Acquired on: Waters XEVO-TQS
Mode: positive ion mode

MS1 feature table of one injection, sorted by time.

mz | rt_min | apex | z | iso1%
235.016 | 5.75 | 2.6e6 | - | -
218.691 | 5.75 | 2.6e6 | - | -
175.157 | 5.75 | 2.4e6 | - | -
360.362 | 5.75 | 2.4e6 | - | -
216.514 | 5.75 | 2.0e6 | - | -
178.678 | 5.80 | 7.6e6 | - | -
161.649 | 5.80 | 5.1e6 | - | -
215.234 | 5.80 | 3.9e6 | - | -
140.905 | 5.80 | 2.1e6 | - | -
58.890 | 5.80 | 1.9e6 | - | -
179.318 | 5.91 | 6.2e6 | - | -
219.139 | 5.91 | 3.8e6 | - | -
161.520 | 5.91 | 3.0e6 | - | -
122.146 | 5.91 | 2.6e6 | - | -
178.614 | 5.96 | 6.4e6 | - | -
215.170 | 5.96 | 5.2e6 | - | -
156.783 | 5.96 | 3.5e6 | - | -
241.098 | 5.96 | 3.2e6 | - | -
218.819 | 5.96 | 2.9e6 | - | -
162.353 | 5.96 | 2.4e6 | - | -
219.267 | 5.96 | 2.2e6 | - | -
141.610 | 5.96 | 2.2e6 | - | -
234.696 | 5.96 | 2.1e6 | - | -
140.713 | 5.96 | 2.0e6 | - | -
104.860 | 5.96 | 1.9e6 | - | -
215.938 | 5.96 | 1.7e6 | - | -
162.225 | 6.01 | 5.7e6 | - | -
232.967 | 6.01 | 5.6e6 | - | -
233.096 | 6.01 | 5.5e6 | - | -
232.775 | 6.01 | 5.0e6 | - | -
239.049 | 6.01 | 4.6e6 | - | -
239.113 | 6.01 | 4.2e6 | - | -
238.985 | 6.01 | 4.1e6 | - | -
214.658 | 6.01 | 4.1e6 | - | -
172.788 | 6.01 | 3.6e6 | - | -
219.075 | 6.01 | 3.6e6 | - | -
175.221 | 6.01 | 3.1e6 | - | -
239.305 | 6.01 | 3.0e6 | - | -
241.034 | 6.01 | 2.4e6 | - | -
240.970 | 6.01 | 2.4e6 | - | -
240.714 | 6.01 | 2.2e6 | - | -
59.210 | 6.01 | 1.9e6 | - | -
162.161 | 6.06 | 7.2e6 | - | -
232.839 | 6.06 | 7.0e6 | - | -
161.584 | 6.06 | 6.2e6 | - | -
232.903 | 6.06 | 6.1e6 | - | -
233.288 | 6.06 | 6.0e6 | - | -
232.711 | 6.06 | 5.8e6 | - | -
233.031 | 6.06 | 5.8e6 | - | -
239.177 | 6.06 | 5.7e6 | - | -
233.224 | 6.06 | 5.2e6 | - | -
239.241 | 6.06 | 5.0e6 | - | -
238.729 | 6.06 | 5.0e6 | - | -
238.665 | 6.06 | 5.0e6 | - | -
214.850 | 6.06 | 4.8e6 | - | -
215.106 | 6.06 | 4.5e6 | - | -
172.980 | 6.06 | 4.3e6 | - | -
232.583 | 6.06 | 4.2e6 | - | -
233.352 | 6.06 | 4.2e6 | - | -
238.921 | 6.06 | 4.2e6 | - | -
238.857 | 6.06 | 4.0e6 | - | -
232.647 | 6.06 | 3.9e6 | - | -
173.172 | 6.06 | 3.8e6 | - | -
215.298 | 6.06 | 3.7e6 | - | -
218.883 | 6.06 | 3.7e6 | - | -
238.601 | 6.06 | 3.6e6 | - | -
238.793 | 6.06 | 3.5e6 | - | -
218.947 | 6.06 | 3.4e6 | - | -
174.837 | 6.06 | 3.4e6 | - | -
234.952 | 6.06 | 3.3e6 | - | -
240.842 | 6.06 | 2.8e6 | - | -
240.906 | 6.06 | 2.6e6 | - | -
219.203 | 6.06 | 2.6e6 | - | -
172.916 | 6.06 | 2.5e6 | - | -
173.300 | 6.06 | 2.5e6 | - | -
304.604 | 6.06 | 2.4e6 | - | -
240.650 | 6.06 | 2.4e6 | - | -
172.596 | 6.06 | 2.1e6 | - | -
161.841 | 6.12 | 7.1e6 | - | -
178.550 | 6.12 | 4.8e6 | - | -
214.914 | 6.12 | 4.4e6 | - | -
214.722 | 6.12 | 3.8e6 | - | -
217.283 | 6.12 | 3.2e6 | - | -
214.530 | 6.12 | 2.6e6 | - | -
182.520 | 6.12 | 2.2e6 | - | -
142.314 | 6.12 | 1.8e6 | - | -
421.688 | 6.17 | 4.9e6 | - | -
421.752 | 6.17 | 4.2e6 | - | -
217.347 | 6.17 | 2.7e6 | - | -
360.362 | 6.22 | 2.5e6 | - | -
395.058 | 6.33 | 4.4e6 | - | -
141.610 | 6.33 | 2.8e6 | - | -
199.421 | 6.33 | 2.5e6 | - | -
422.200 | 6.38 | 4.6e6 | - | -
422.392 | 6.38 | 4.1e6 | - | -
395.250 | 6.38 | 4.1e6 | - | -
422.328 | 6.38 | 3.8e6 | - | -
135.847 | 6.38 | 3.1e6 | - | -
138.921 | 6.38 | 3.1e6 | - | -
394.610 | 6.38 | 2.7e6 | - | -
139.177 | 6.38 | 2.4e6 | - | -
336.996 | 6.38 | 2.4e6 | - | -
360.426 | 6.38 | 2.4e6 | - | -
395.634 | 6.38 | 2.3e6 | - | -
167.410 | 6.38 | 1.9e6 | - | -
422.072 | 6.43 | 4.8e6 | - | -
156.911 | 6.43 | 4.1e6 | - | -
157.039 | 6.43 | 4.0e6 | - | -
122.146 | 6.43 | 4.0e6 | - | -
122.211 | 6.43 | 3.8e6 | - | -
157.167 | 6.43 | 3.5e6 | - | -
135.975 | 6.43 | 3.3e6 | - | -
201.918 | 6.43 | 3.3e6 | - | -
394.674 | 6.43 | 3.2e6 | - | -
196.092 | 6.43 | 3.1e6 | - | -
140.969 | 6.43 | 3.0e6 | - | -
156.719 | 6.43 | 2.9e6 | - | -
195.964 | 6.43 | 2.5e6 | - | -
422.456 | 6.43 | 2.5e6 | - | -
202.046 | 6.43 | 2.3e6 | - | -
225.157 | 6.43 | 2.2e6 | - | -
139.049 | 6.43 | 2.2e6 | - | -
185.721 | 6.43 | 2.2e6 | - | -
162.993 | 6.43 | 2.1e6 | - | -
159.856 | 6.43 | 1.9e6 | - | -
394.930 | 6.49 | 5.2e6 | - | -
200.701 | 6.49 | 4.7e6 | - | -
208.576 | 6.49 | 3.9e6 | - | -
156.847 | 6.49 | 3.8e6 | - | -
157.231 | 6.49 | 3.8e6 | - | -
122.275 | 6.49 | 3.7e6 | - | -
141.738 | 6.49 | 3.4e6 | - | -
167.282 | 6.49 | 3.4e6 | - | -
207.936 | 6.49 | 3.4e6 | - | -
157.295 | 6.49 | 3.3e6 | - | -
157.103 | 6.49 | 3.2e6 | - | -
156.655 | 6.49 | 3.0e6 | - | -
140.905 | 6.49 | 2.8e6 | - | -
134.247 | 6.49 | 2.8e6 | - | -
140.777 | 6.49 | 2.6e6 | - | -
138.728 | 6.49 | 2.2e6 | - | -
395.506 | 6.49 | 2.2e6 | - | -
208.064 | 6.49 | 2.2e6 | - | -
359.914 | 6.49 | 2.2e6 | - | -
121.634 | 6.49 | 2.1e6 | - | -
208.192 | 6.49 | 2.1e6 | - | -
185.913 | 6.49 | 2.0e6 | - | -
157.423 | 6.49 | 1.9e6 | - | -
182.584 | 6.49 | 1.9e6 | - | -
123.619 | 6.54 | 3.1e6 | - | -
395.378 | 6.54 | 3.0e6 | - | -
336.740 | 6.54 | 2.3e6 | - | -
337.124 | 6.54 | 2.3e6 | - | -
121.698 | 6.54 | 2.0e6 | - | -
223.108 | 6.54 | 1.7e6 | - | -
161.777 | 6.59 | 5.3e6 | - | -
161.713 | 6.59 | 4.3e6 | - | -
360.618 | 6.59 | 2.8e6 | - | -
336.868 | 6.59 | 2.6e6 | - | -
360.106 | 6.59 | 2.4e6 | - | -
174.901 | 6.59 | 2.3e6 | - | -
360.938 | 6.59 | 2.0e6 | - | -
179.062 | 6.64 | 7.3e6 | - | -
178.678 | 6.64 | 6.6e6 | - | -
179.318 | 6.64 | 4.9e6 | - | -
161.841 | 6.64 | 3.8e6 | - | -
161.905 | 6.64 | 3.8e6 | - | -
184.824 | 6.64 | 3.5e6 | - | -
214.786 | 6.64 | 2.9e6 | - | -
119.650 | 6.64 | 2.6e6 | - | -
215.106 | 6.64 | 2.5e6 | - | -
304.604 | 6.64 | 2.5e6 | - | -
216.771 | 6.64 | 2.5e6 | - | -
336.804 | 6.64 | 2.4e6 | - | -
217.155 | 6.64 | 2.4e6 | - | -
144.555 | 6.70 | 2.0e6 | - | -
333.027 | 6.75 | 2.3e6 | - | -
216.642 | 6.75 | 1.8e6 | - | -
347.687 | 6.75 | 1.5e6 | - | -
348.071 | 6.80 | 2.6e6 | - | -
134.119 | 6.86 | 3.4e6 | - | -
183.288 | 6.86 | 2.0e6 | - | -
223.044 | 6.91 | 3.0e6 | - | -
133.863 | 6.91 | 2.9e6 | - | -
133.991 | 6.91 | 2.6e6 | - | -
184.760 | 6.91 | 2.4e6 | - | -
211.073 | 6.91 | 2.4e6 | - | -
133.927 | 6.96 | 3.5e6 | - | -
297.754 | 6.96 | 2.7e6 | - | -
146.923 | 6.96 | 2.3e6 | - | -
347.815 | 6.96 | 2.0e6 | - | -
346.086 | 7.01 | 5.4e6 | - | -
345.958 | 7.01 | 4.7e6 | - | -
346.278 | 7.01 | 4.1e6 | - | -
394.866 | 7.01 | 3.9e6 | - | -
345.574 | 7.01 | 3.6e6 | - | -
346.022 | 7.01 | 3.5e6 | - | -
120.162 | 7.01 | 2.9e6 | - | -
208.128 | 7.01 | 2.4e6 | - | -
175.029 | 7.01 | 2.1e6 | - | -
